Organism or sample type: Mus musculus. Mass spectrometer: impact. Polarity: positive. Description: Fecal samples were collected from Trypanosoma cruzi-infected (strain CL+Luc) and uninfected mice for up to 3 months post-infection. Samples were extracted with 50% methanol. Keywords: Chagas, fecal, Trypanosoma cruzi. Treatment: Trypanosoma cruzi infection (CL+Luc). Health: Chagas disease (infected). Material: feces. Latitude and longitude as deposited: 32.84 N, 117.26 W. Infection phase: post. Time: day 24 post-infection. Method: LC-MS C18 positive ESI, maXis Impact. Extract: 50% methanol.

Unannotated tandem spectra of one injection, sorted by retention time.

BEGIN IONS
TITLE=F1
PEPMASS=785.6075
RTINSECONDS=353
309.2605 14
310.2638 4
337.2542 6
339.2709 15
340.2748 4
355.2656 34
356.2694 10
357.2812 100
358.2848 28
373.2765 43
374.2791 12
375.2910 10
391.2867 19
392.2906 6
END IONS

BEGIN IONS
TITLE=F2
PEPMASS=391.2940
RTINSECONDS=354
145.1056 64
147.1213 18
149.1369 24
159.1209 18
161.1375 14
199.1522 26
201.1675 21
213.1675 18
215.1834 22
309.2608 100
310.2640 25
337.2555 26
355.2654 54
356.2696 15
END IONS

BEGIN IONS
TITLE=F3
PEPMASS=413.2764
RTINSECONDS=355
95.0908 44
109.1065 34
121.1062 40
133.1045 42
135.1212 46
145.1053 45
147.1225 58
149.1373 42
159.1212 58
161.1374 65
173.1367 37
187.1528 34
201.1668 32
357.2806 100
END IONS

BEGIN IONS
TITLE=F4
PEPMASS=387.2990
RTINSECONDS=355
107.0897 19
133.1048 18
145.1060 65
147.1219 28
149.1367 30
159.1206 22
199.1518 30
201.1677 17
213.1685 18
215.1838 23
309.2611 100
337.2570 28
355.2658 69
369.2823 19
END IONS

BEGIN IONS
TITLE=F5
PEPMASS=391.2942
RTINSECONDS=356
107.0907 13
145.1055 62
147.1210 23
149.1368 28
159.1210 20
199.1525 26
201.1674 19
213.1670 19
215.1826 22
309.2604 100
310.2642 24
337.2552 24
355.2664 52
356.2694 15
END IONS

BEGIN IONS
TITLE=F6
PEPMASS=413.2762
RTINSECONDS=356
95.0916 44
107.0901 49
121.1083 44
133.1055 50
135.1212 71
147.1201 77
159.1212 100
161.1355 47
187.1525 41
335.1920 41
357.2790 45
378.3398 51
395.2962 41
397.3160 74
END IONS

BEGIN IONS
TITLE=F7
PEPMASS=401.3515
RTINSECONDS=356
109.1060 35
121.1062 40
133.1056 48
135.1209 50
145.1060 47
147.1212 49
149.1367 48
159.1216 34
161.1374 50
201.1677 38
203.1842 29
215.1834 41
365.3252 39
383.3329 100
END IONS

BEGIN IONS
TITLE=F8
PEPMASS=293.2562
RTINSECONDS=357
67.0608 34
79.0593 19
81.0761 97
91.0589 15
93.0753 26
95.0907 100
107.0911 33
109.1059 47
121.1060 20
123.1201 16
131.0895 23
135.1223 27
145.1029 13
173.1363 17
END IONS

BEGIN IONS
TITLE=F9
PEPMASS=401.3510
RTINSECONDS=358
95.0907 37
107.0908 46
121.1056 47
133.1052 41
135.1209 57
147.1217 58
149.1366 34
159.1206 35
161.1369 73
189.1667 34
215.1833 40
365.3215 38
383.3332 100
384.3365 43
END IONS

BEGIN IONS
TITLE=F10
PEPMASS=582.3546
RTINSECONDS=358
128.0546 3
146.0646 100
147.0684 12
147.1196 2
174.0590 51
175.0620 8
192.0694 70
193.0728 10
337.2545 3
353.2454 2
355.2668 9
356.2676 2
373.2764 2
579.3579 3
END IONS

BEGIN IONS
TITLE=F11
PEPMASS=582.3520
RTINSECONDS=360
146.0648 100
147.0671 10
162.0596 15
174.0587 53
175.0629 7
190.0537 5
192.0695 56
193.0734 8
208.0646 9
240.1039 5
337.2554 4
355.2650 7
356.2704 4
579.3485 4
END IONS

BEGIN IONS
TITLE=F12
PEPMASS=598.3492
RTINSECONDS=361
146.0645 15
162.0596 100
163.0627 7
190.0540 58
191.0567 6
208.0643 85
209.0672 10
213.1673 3
245.1564 4
247.1708 2
337.2557 3
355.2661 62
356.2689 20
462.2680 3
END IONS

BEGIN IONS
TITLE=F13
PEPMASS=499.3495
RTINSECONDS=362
119.0905 12
165.0967 17
176.1137 17
188.1490 13
289.1901 18
290.1985 10
353.1984 13
354.2112 11
367.2167 41
368.2197 27
377.2019 27
385.2340 17
413.2700 21
497.3252 100
END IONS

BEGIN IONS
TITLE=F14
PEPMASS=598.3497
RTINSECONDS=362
146.0645 32
147.0674 3
162.0597 100
163.0625 11
190.0539 63
191.0564 7
208.0648 99
209.0672 11
245.1580 5
247.1724 3
337.2550 5
355.2659 80
356.2690 24
462.2706 4
END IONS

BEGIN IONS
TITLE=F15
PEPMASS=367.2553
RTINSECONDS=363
72.0891 19
81.0745 18
85.0342 100
91.0588 17
107.0893 26
121.1093 17
135.1198 17
246.0043 23
268.2638 16
282.0302 61
311.2147 18
355.2713 24
365.2328 58
END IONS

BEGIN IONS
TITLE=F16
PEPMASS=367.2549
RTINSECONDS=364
85.0334 100
93.0757 30
95.0920 35
123.0487 25
131.0891 22
133.1031 20
144.1044 29
147.1212 21
189.1694 21
268.2676 21
282.0335 26
350.3093 99
355.2679 19
365.2292 71
END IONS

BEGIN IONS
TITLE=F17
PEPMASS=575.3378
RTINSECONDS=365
116.0757 6
124.1155 5
158.1008 10
172.1203 14
206.1037 9
229.1584 12
271.1838 100
272.1858 22
299.1783 52
300.1819 12
319.1869 27
320.1889 5
347.1824 11
412.2605 16
END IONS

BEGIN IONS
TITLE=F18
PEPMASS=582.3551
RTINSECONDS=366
128.0539 3
146.0645 100
147.0671 9
162.0593 7
174.0590 54
175.0620 7
190.0541 4
192.0695 60
193.0726 7
208.0650 5
337.2532 3
355.2672 10
356.2688 4
357.2781 2
END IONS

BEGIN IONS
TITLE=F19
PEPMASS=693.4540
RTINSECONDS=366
131.0741 10
367.2414 5
621.4197 100
622.4232 36
623.4267 7
END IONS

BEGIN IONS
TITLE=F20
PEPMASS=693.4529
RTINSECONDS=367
131.0747 8
305.2128 5
621.4194 100
622.4217 34
623.4224 5
END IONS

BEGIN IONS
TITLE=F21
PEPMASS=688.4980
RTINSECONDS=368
103.0804 13
117.0952 13
131.0752 100
132.0786 7
161.1224 2
175.1364 8
189.1170 13
219.1621 2
247.1580 5
305.1983 3
621.4183 27
622.4200 2
671.4579 3
672.4606 1
END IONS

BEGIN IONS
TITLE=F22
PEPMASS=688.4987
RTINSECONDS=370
59.0567 2
103.0802 14
117.0962 10
131.0750 100
132.0785 8
175.1369 9
189.1166 12
190.1201 2
233.1763 2
247.1574 8
305.1997 4
621.4200 27
622.4243 2
671.4565 2
END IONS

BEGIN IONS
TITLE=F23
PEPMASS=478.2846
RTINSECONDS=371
124.1178 14
149.1002 16
151.0799 8
158.1012 49
172.1202 11
189.1328 9
206.1040 12
271.1837 100
272.1871 21
299.1793 12
413.2434 10
431.2510 15
449.2584 31
467.2660 8
END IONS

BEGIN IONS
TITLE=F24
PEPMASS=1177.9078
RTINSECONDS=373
339.2712 6
340.2745 1
357.2818 100
358.2849 29
359.2880 4
375.2921 21
376.2955 6
393.3024 2
767.5831 3
768.5865 2
785.5937 17
786.5973 9
787.6010 2
END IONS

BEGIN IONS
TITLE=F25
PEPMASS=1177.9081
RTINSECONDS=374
339.2715 5
340.2746 1
357.2820 100
358.2853 25
359.2882 3
375.2924 19
376.2957 5
393.3031 2
767.5840 3
768.5877 1
785.5944 15
786.5980 8
787.6019 2
END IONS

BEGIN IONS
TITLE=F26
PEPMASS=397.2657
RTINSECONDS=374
85.0345 40
107.0904 23
121.1063 14
135.1209 28
147.1203 21
149.1375 17
161.1357 23
175.1545 19
189.1688 17
195.1421 16
215.1826 18
339.2710 19
357.2820 100
358.2849 26
END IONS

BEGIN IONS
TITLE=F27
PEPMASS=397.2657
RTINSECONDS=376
107.0904 24
119.0906 28
121.1066 31
133.1066 32
135.1217 36
149.1377 32
161.1365 27
175.1532 31
189.1678 25
195.1406 25
215.1811 30
229.1973 25
357.2816 100
358.2839 33
END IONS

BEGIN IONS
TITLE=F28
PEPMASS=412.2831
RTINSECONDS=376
109.1068 16
133.1058 14
135.1209 18
147.1208 16
149.1375 17
161.1378 12
163.1530 15
175.1526 11
215.1836 14
243.2149 12
247.1719 11
357.2815 100
358.2856 18
397.3126 13
END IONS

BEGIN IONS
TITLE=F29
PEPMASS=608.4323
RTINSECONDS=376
149.1368 4
165.0952 7
215.1829 4
247.1729 4
339.2733 5
357.2813 100
358.2841 27
359.2883 4
431.2487 16
432.2514 6
447.2442 9
449.2587 45
450.2640 12
467.2703 20
END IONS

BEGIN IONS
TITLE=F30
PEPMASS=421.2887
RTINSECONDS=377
105.0750 6
121.1052 6
145.1058 6
147.1205 6
149.1006 100
149.1362 7
150.1038 9
159.1204 11
185.1359 7
187.1533 7
189.1301 17
201.1344 7
203.1471 11
357.2819 8
END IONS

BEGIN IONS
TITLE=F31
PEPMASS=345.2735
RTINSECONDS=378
81.0753 14
93.0735 13
107.0904 14
119.0906 12
121.1064 53
133.1049 15
135.1214 54
147.1212 20
149.1372 22
151.1169 16
165.1329 13
241.1967 18
259.2083 26
277.2193 100
END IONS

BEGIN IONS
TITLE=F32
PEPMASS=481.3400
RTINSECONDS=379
147.1191 11
149.0983 25
184.0771 46
189.1300 20
191.1096 12
271.1841 16
306.2828 100
307.2855 46
313.2189 17
341.2112 16
397.2771 38
398.2785 25
449.2605 11
479.2856 11
END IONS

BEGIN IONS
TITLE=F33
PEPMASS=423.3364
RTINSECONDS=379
81.0738 3
107.0915 4
121.1052 6
133.1062 3
149.1006 100
149.1369 6
150.1053 12
159.1221 3
161.1371 4
175.1155 4
189.1314 12
201.1317 5
203.1470 8
227.1477 3
END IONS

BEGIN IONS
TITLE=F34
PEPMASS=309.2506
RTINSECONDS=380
95.0912 13
107.0899 13
123.0489 63
186.0259 19
202.0212 24
204.0367 12
220.0326 25
222.0484 19
230.0164 20
238.0423 39
240.0589 27
248.0259 55
266.0366 100
284.0454 13
END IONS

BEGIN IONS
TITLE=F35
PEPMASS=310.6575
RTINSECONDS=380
123.0488 42
159.1208 11
186.0270 17
202.0221 18
204.0367 19
220.0311 27
222.0476 19
230.0161 24
238.0418 37
240.0587 23
248.0264 56
266.0367 100
267.0395 11
284.0465 15
END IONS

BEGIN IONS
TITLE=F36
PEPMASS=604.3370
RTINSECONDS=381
146.0635 5
174.0586 5
192.0696 10
193.0735 3
214.0512 100
215.0550 9
355.2646 9
356.2714 3
357.2753 2
413.2691 37
414.2719 10
421.0722 3
431.2774 4
432.2848 2
END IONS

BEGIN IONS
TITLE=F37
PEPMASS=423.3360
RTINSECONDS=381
123.0488 12
137.0639 8
145.1056 5
149.1006 100
149.1369 9
150.1049 14
151.0805 5
159.1208 6
163.0808 5
189.1311 17
201.1690 5
203.1464 9
389.3065 8
421.2669 5
END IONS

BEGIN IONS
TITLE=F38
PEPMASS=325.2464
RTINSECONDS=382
111.1224 7
121.1057 13
139.1166 7
153.0961 29
155.1113 16
195.1423 33
196.1478 7
209.1568 8
223.1741 9
251.2419 8
279.2354 100
280.2397 15
307.2302 55
308.2331 7
END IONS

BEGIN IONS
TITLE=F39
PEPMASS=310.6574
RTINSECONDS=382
123.0492 28
145.1067 12
184.0107 10
185.1371 11
202.0207 15
204.0372 12
220.0307 26
222.0492 21
230.0164 16
238.0420 42
240.0593 34
248.0265 73
266.0365 100
284.0481 18
END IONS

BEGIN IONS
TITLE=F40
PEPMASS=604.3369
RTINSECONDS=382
146.0652 4
174.0594 4
192.0700 6
193.0715 3
214.0517 100
215.0558 12
266.0406 2
355.2668 7
356.2717 2
357.2726 3
413.2676 40
414.2727 10
415.2739 2
431.2806 5
END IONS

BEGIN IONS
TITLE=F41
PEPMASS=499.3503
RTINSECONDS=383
124.0428 2
126.0260 5
131.0738 6
149.1028 3
307.2379 2
333.2437 11
334.2476 4
461.2931 11
461.7934 4
462.3001 3
479.3134 5
496.3075 4
497.3197 100
497.8066 21
END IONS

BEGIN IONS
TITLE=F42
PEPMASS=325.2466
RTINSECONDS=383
69.0764 7
95.0913 8
107.0919 7
121.1055 8
153.0964 32
155.1117 19
195.1421 29
209.1571 8
223.1745 11
251.2418 7
279.2354 100
280.2401 12
307.2299 46
308.2333 6
END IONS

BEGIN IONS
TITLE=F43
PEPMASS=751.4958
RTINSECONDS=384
131.0744 23
679.4608 100
680.4681 43
681.4645 8
END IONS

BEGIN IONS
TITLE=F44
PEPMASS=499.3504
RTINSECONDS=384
107.0919 3
126.0265 4
131.0760 9
145.1055 4
149.0992 4
184.0764 4
333.2395 4
461.2925 18
461.7959 8
462.2911 7
479.3112 4
496.3083 3
497.3188 100
497.8039 33
END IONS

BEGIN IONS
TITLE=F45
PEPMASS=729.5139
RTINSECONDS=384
103.0807 16
117.0958 15
131.0751 100
132.0787 7
161.1200 2
175.1374 10
189.1166 7
190.1209 2
233.1788 3
247.1548 3
251.1885 3
319.2306 3
337.2394 5
339.2539 5
END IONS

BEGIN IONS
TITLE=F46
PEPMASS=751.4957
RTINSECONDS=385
131.0757 24
679.4617 100
680.4662 39
681.4652 8
END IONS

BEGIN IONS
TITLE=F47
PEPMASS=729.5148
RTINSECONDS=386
103.0805 16
104.0842 1
117.0950 11
131.0747 100
132.0776 8
143.1107 1
175.1376 7
189.1168 9
233.1779 2
247.1578 3
337.2413 2
339.2555 2
355.2669 1
413.2678 2
END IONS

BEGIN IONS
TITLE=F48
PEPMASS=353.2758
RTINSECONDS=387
95.0917 22
121.0352 24
121.1060 26
123.0487 12
135.1223 11
145.1030 10
147.1198 12
149.1382 10
150.0616 11
161.1358 13
179.0374 100
187.1495 11
274.0949 12
351.2534 10
END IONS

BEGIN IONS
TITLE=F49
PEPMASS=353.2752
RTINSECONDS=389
95.0529 2
107.0573 2
121.0341 2
121.1072 2
151.0446 2
161.1377 3
179.0379 100
180.0410 4
197.0471 4
247.1755 2
274.0965 2
351.2553 4
END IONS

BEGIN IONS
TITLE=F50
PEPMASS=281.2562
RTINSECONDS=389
81.0763 22
95.0914 22
104.1110 45
125.0027 25
131.0070 32
133.1060 20
149.0188 22
154.9462 34
162.9495 18
172.9556 30
180.9624 32
184.0766 100
198.9702 27
216.9820 27
END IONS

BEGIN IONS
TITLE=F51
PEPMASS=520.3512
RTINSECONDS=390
86.1021 5
104.1122 25
105.1156 2
125.0044 7
166.0672 1
184.0775 100
185.0805 6
258.1138 3
337.2760 3
502.3308 4
503.3346 1
END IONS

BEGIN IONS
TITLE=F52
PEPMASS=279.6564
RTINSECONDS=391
81.0758 15
95.0917 14
104.1115 33
112.9964 18
125.0051 19
131.0066 17
136.9366 19
149.0268 12
172.9581 16
180.9611 26
184.0780 100
198.9720 20
216.9823 27
228.9784 12
END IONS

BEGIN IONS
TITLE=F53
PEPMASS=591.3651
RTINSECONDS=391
116.0759 5
188.1478 30
189.1506 4
222.1319 61
223.1351 11
229.1606 7
250.1272 4
335.2146 100
336.2192 28
355.2647 8
363.2093 42
364.2142 12
476.2898 8
589.8250 7
END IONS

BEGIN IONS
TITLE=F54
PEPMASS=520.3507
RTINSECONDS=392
86.1016 5
104.1123 22
105.1150 1
125.0047 7
166.0671 1
184.0775 100
185.0808 6
186.0821 1
258.1130 2
337.2772 3
502.3300 4
503.3321 1
END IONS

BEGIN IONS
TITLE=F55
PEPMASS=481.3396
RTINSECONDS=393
104.1123 6
135.1220 6
147.1213 9
159.1204 6
184.0764 7
397.2745 100
398.2784 25
399.2515 8
411.3251 9
463.3184 10
478.3918 6
479.2796 11
479.3097 11
479.3916 6
END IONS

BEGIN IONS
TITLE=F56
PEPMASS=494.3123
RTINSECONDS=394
120.0859 2
130.0698 12
131.0753 4
149.0994 3
184.0773 5
188.1476 43
189.1499 6
205.1048 2
222.1319 100
223.1361 23
333.2455 2
335.2148 46
336.2193 11
363.2089 3
END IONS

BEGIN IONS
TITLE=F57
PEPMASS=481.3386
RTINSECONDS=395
95.0907 15
121.1044 14
131.0733 30
149.1006 38
149.1386 11
189.1339 12
397.2722 100
398.2765 29
411.3280 21
446.2880 19
463.2867 43
464.2875 27
479.2774 39
479.3333 18
END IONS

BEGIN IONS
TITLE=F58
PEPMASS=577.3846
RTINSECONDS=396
97.0697 11
109.0700 15
141.0224 48
159.0319 8
203.1448 7
253.1972 6
257.1928 31
258.1997 5
271.2089 15
365.3232 11
383.3330 100
384.3372 29
401.3433 25
402.3476 9
END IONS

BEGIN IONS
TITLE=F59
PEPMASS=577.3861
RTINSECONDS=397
97.0706 12
109.0695 12
109.1065 7
141.0228 48
159.0331 13
231.1795 6
257.1949 23
271.2083 14
365.3234 15
383.3327 100
384.3382 32
401.3427 23
402.3515 7
575.3579 10
END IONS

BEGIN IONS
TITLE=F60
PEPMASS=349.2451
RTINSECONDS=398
95.0551 47
95.0931 59
109.1043 64
213.1744 55
249.1892 46
309.1472 44
325.2111 100
343.2184 82
347.2186 78
END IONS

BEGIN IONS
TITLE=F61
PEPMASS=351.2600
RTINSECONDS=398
121.0347 31
123.0475 18
157.1057 18
179.0391 15
277.1473 14
325.2082 37
349.1887 20
349.2386 100
END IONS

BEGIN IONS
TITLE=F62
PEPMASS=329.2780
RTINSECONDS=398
81.0761 69
93.0749 38
95.0912 100
107.0904 36
109.1059 84
119.0901 32
121.1052 62
123.1218 37
133.1063 43
135.1221 55
147.1218 42
161.1379 36
261.2231 35
279.2349 46
END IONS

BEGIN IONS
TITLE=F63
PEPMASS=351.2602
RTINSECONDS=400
123.0482 100
124.0509 9
137.0624 5
149.0618 7
151.0434 5
151.0827 4
163.0776 5
179.0373 9
214.0745 6
305.2509 6
325.2068 5
333.2441 14
349.1832 4
349.2377 28
END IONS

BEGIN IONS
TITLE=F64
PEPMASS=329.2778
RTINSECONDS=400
81.0753 57
93.0754 38
95.0908 100
107.0902 53
109.1060 96
119.0890 31
121.1063 54
123.1215 27
133.1064 46
135.1214 58
147.1220 40
161.1369 31
261.2242 37
279.2359 28
END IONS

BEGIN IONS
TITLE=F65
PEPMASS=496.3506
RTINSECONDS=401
86.1020 4
104.1120 22
105.1148 1
124.0446 1
125.0047 7
166.0675 1
184.0774 100
185.0809 7
258.1149 2
313.2767 4
478.3324 5
479.3333 1
END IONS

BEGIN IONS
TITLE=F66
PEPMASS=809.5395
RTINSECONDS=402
103.0809 15
131.0754 63
132.0787 24
351.2504 16
483.3091 45
737.5021 100
738.5052 47
END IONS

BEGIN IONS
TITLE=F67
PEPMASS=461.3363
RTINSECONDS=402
107.0909 7
133.1091 6
135.1214 13
145.1040 8
147.1220 6
149.1009 32
151.0796 100
152.0837 10
175.1166 8
175.1499 6
177.0951 7
189.1306 22
191.1100 29
205.1249 16
END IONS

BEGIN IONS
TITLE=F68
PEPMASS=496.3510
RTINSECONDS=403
86.1021 6
104.1121 24
105.1147 1
125.0043 7
184.0773 100
185.0802 6
258.1133 3
313.2770 5
314.2813 1
478.3313 4
479.3330 1
END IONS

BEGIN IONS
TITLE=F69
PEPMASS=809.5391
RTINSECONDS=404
131.0747 65
132.0774 26
335.1891 21
349.2409 17
353.2066 22
459.2490 21
481.3315 47
483.3121 25
518.3234 49
737.5046 100
738.5116 39
739.5226 19
END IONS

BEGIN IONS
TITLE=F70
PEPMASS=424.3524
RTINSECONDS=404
85.0340 72
95.0915 8
107.0888 11
123.1216 13
144.1055 11
147.1230 11
149.1009 100
151.0798 17
175.1155 11
189.1298 24
191.1094 14
203.1481 14
335.1924 26
353.2007 23
END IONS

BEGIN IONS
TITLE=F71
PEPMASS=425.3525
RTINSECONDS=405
85.0338 21
121.1057 6
123.1213 7
135.1218 8
149.1003 100
150.1057 10
151.0806 7
175.1156 13
189.1316 34
190.1341 6
191.1111 6
201.1319 7
203.1467 12
257.1923 7
END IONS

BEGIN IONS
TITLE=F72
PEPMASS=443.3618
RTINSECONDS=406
109.1047 6
121.1058 6
135.1221 6
145.1058 8
149.1003 100
150.1042 13
151.0797 11
165.0942 7
175.1153 9
189.1324 50
190.1355 8
191.1107 8
203.1479 12
425.3446 9
END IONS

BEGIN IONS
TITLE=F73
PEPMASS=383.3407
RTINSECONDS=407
81.0756 34
107.0905 44
109.1063 38
121.1057 44
133.1062 58
135.1214 40
145.1057 94
147.1211 68
149.1367 32
157.1049 88
159.1214 100
161.1369 45
173.1358 43
365.3233 56
END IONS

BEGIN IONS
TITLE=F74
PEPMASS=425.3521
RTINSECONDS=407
85.0344 8
109.1076 5
121.1050 4
135.1236 5
147.1226 5
149.1007 100
149.1370 7
150.1039 10
175.1156 10
189.1312 39
190.1331 7
203.1480 12
309.2595 4
355.2643 6
END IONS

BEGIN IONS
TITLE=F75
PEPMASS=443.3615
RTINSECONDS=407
123.1214 6
135.1229 9
147.1214 5
149.1010 100
150.1047 12
151.0788 9
163.1175 5
175.1159 12
189.1313 61
190.1351 13
191.1115 9
203.1464 11
204.1497 5
425.3446 9
END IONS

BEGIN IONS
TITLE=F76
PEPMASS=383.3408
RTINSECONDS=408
95.0904 30
105.0744 32
107.0917 39
109.1059 35
131.0895 33
133.1057 61
145.1065 100
147.1217 62
157.1060 81
159.1214 79
161.1388 36
185.1366 36
213.1671 36
365.3216 42
END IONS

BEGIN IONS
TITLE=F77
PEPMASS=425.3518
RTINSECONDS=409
107.0924 5
123.1235 6
147.1222 7
149.1009 100
149.1372 8
150.1045 11
161.1372 6
175.1158 14
189.1321 33
190.1347 6
203.1472 14
309.2610 5
310.2646 6
355.2652 7
END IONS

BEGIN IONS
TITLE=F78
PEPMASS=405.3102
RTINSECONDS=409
119.0909 16
145.1054 47
149.1368 27
159.1212 23
161.1370 23
199.1551 22
201.1684 17
213.1677 17
215.1820 22
309.2608 100
310.2650 21
337.2548 22
355.2657 54
369.2807 18
END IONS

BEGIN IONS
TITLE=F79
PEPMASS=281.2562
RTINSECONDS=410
81.0760 60
83.0910 43
91.0596 27
95.0909 100
97.1060 28
107.0895 42
109.1064 60
119.0904 24
121.1065 27
133.1060 48
135.1205 24
147.1226 35
149.1381 25
161.1365 37
END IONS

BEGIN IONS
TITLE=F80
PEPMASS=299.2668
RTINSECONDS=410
81.0760 61
83.0917 40
93.0754 36
95.0910 100
97.1065 41
107.0909 37
109.1063 57
119.0904 30
121.1061 51
133.1065 54
135.1212 49
147.1214 35
149.1374 34
161.1368 31
END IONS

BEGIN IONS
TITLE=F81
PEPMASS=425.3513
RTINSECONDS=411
85.0335 9
145.1056 13
149.1007 100
149.1393 9
150.1030 13
151.0787 9
161.1388 10
175.1163 19
189.1313 51
191.1088 20
203.1451 11
309.2613 14
337.2076 21
355.2196 22
END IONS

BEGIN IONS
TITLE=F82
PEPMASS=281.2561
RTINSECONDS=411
81.0758 64
83.0917 38
91.0595 34
93.0758 35
95.0908 100
97.1061 33
105.0754 32
107.0903 38
109.1063 49
119.0905 37
121.1066 50
133.1065 53
135.1224 36
147.1221 45
END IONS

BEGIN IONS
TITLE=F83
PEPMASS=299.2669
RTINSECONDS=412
81.0756 61
83.0916 42
93.0754 37
95.0912 100
97.1065 36
105.0754 26
107.0906 37
109.1064 63
119.0904 34
121.1063 45
133.1060 41
135.1217 37
147.1214 38
149.1369 26
END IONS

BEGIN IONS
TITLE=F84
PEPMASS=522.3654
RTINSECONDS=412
86.1019 4
104.1122 24
125.0048 5
131.0748 4
184.0777 100
185.0802 5
258.1138 3
339.2947 3
504.3470 4
505.3495 1
522.3587 23
END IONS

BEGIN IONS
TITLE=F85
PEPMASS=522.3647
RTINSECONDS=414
86.1020 5
103.0814 1
104.1124 23
105.1156 1
125.0043 5
131.0749 4
184.0776 100
185.0802 6
258.1142 3
339.2928 5
504.3457 4
505.3532 2
519.3187 2
522.3575 22
END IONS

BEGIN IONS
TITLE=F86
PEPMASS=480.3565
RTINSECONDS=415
86.1017 19
104.1123 68
105.1150 5
125.0043 45
149.0999 6
161.1361 5
165.0956 13
166.0674 4
181.0304 32
184.0771 100
240.1034 33
293.2728 4
333.2431 7
356.1533 6
END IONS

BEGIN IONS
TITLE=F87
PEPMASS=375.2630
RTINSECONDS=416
81.0770 4
95.0909 6
123.0490 12
123.0855 4
135.1200 4
149.0639 12
151.0799 100
152.0828 8
163.0784 8
177.0953 9
191.1099 28
193.1616 4
203.1114 5
205.1280 6
END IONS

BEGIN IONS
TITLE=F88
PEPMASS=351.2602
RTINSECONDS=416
81.0774 9
93.0726 9
95.0907 9
98.9808 14
107.0902 12
116.9889 9
121.0342 11
123.0468 9
151.0500 10
179.0366 11
190.9897 11
335.1872 8
349.1918 8
349.2354 100
END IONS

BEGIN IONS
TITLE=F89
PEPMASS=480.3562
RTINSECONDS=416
86.1013 16
104.1127 56
105.1152 7
109.1060 6
124.0795 5
125.0046 51
165.0960 10
166.0674 9
181.0304 29
184.0777 100
185.0764 6
205.1271 5
240.1038 25
293.2775 6
END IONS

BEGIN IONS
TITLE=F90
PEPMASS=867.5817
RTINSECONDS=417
117.0953 15
131.0749 100
132.0799 18
189.1158 15
795.5413 50
796.5605 22
864.6140 13
END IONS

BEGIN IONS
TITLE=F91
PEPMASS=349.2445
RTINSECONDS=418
93.0739 15
116.9913 10
121.0330 11
123.0488 38
135.1196 21
151.0786 100
152.0831 18
163.0797 11
167.0354 11
191.1096 32
217.0881 13
313.1869 11
END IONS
